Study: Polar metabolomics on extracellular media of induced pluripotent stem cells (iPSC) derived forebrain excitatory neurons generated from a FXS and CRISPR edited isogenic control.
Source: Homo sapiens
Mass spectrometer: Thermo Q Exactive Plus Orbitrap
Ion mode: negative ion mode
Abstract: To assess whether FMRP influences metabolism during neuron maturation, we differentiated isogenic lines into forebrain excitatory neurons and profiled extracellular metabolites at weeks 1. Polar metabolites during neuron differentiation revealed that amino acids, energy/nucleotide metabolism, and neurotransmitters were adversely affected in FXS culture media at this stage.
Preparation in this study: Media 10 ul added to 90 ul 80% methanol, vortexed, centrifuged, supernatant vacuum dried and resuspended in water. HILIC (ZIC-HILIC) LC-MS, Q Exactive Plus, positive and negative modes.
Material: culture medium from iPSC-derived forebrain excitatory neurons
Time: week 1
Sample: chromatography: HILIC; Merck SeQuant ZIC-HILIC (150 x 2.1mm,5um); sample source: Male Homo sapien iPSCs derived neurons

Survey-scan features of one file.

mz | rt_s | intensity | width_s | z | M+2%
144.019 | 592 | 4.0e4 | 20 | - | -
219.088 | 592 | 3.6e4 | 26 | - | -
218.104 | 592 | 3.6e4 | 16 | - | -
94.040 | 592 | 3.4e4 | 12 | - | -
215.057 | 592 | 3.3e4 | 16 | - | -
296.045 | 592 | 3.2e4 | 13 | - | -
280.068 | 593 | 1.6e5 | 10 | 1 | -
154.995 | 593 | 9.4e4 | 36 | - | -
134.017 | 593 | 7.0e4 | 19 | - | -
381.085 | 593 | 5.4e4 | 8 | - | -
149.054 | 593 | 3.6e4 | 12 | - | -
312.995 | 595 | 1.1e5 | 12 | - | -
154.983 | 595 | 5.8e4 | 35 | - | -
529.020 | 595 | 3.3e4 | 13 | - | -
130.040 | 596 | 2.6e5 | 6 | 1 | -
121.028 | 596 | 2.3e5 | 32 | - | -
165.018 | 596 | 1.7e5 | 13 | - | -
227.068 | 596 | 3.5e4 | 10 | - | -
370.087 | 598 | 5.2e4 | 8 | 1 | -
94.037 | 598 | 4.2e4 | 135 | - | -
278.013 | 598 | 9.7e4 | 7 | 1 | -
74.992 | 599 | 1.4e5 | 6 | - | -
214.933 | 599 | 3.2e4 | 9 | - | -
217.072 | 601 | 4.7e4 | 25 | - | -
76.003 | 601 | 4.3e4 | 7 | - | -
165.074 | 601 | 4.2e4 | 41 | - | -
158.054 | 601 | 3.6e4 | 10 | - | -
126.019 | 601 | 3.3e4 | 10 | - | -
188.093 | 602 | 4.6e4 | 41 | - | -
190.062 | 602 | 4.3e4 | 22 | - | -
94.040 | 602 | 3.3e4 | 6 | - | -
226.073 | 603 | 6.3e4 | 3 | - | -
257.116 | 603 | 4.2e4 | 3 | - | -
74.992 | 606 | 1.4e5 | 7 | - | -
176.043 | 606 | 7.5e4 | 19 | - | -
140.965 | 608 | 4.6e4 | 16 | - | -
158.943 | 609 | 6.2e4 | 54 | - | -
192.051 | 609 | 3.9e4 | 41 | - | -
118.050 | 611 | 2.8e5 | 32 | - | -
151.039 | 611 | 4.3e4 | 127 | - | -
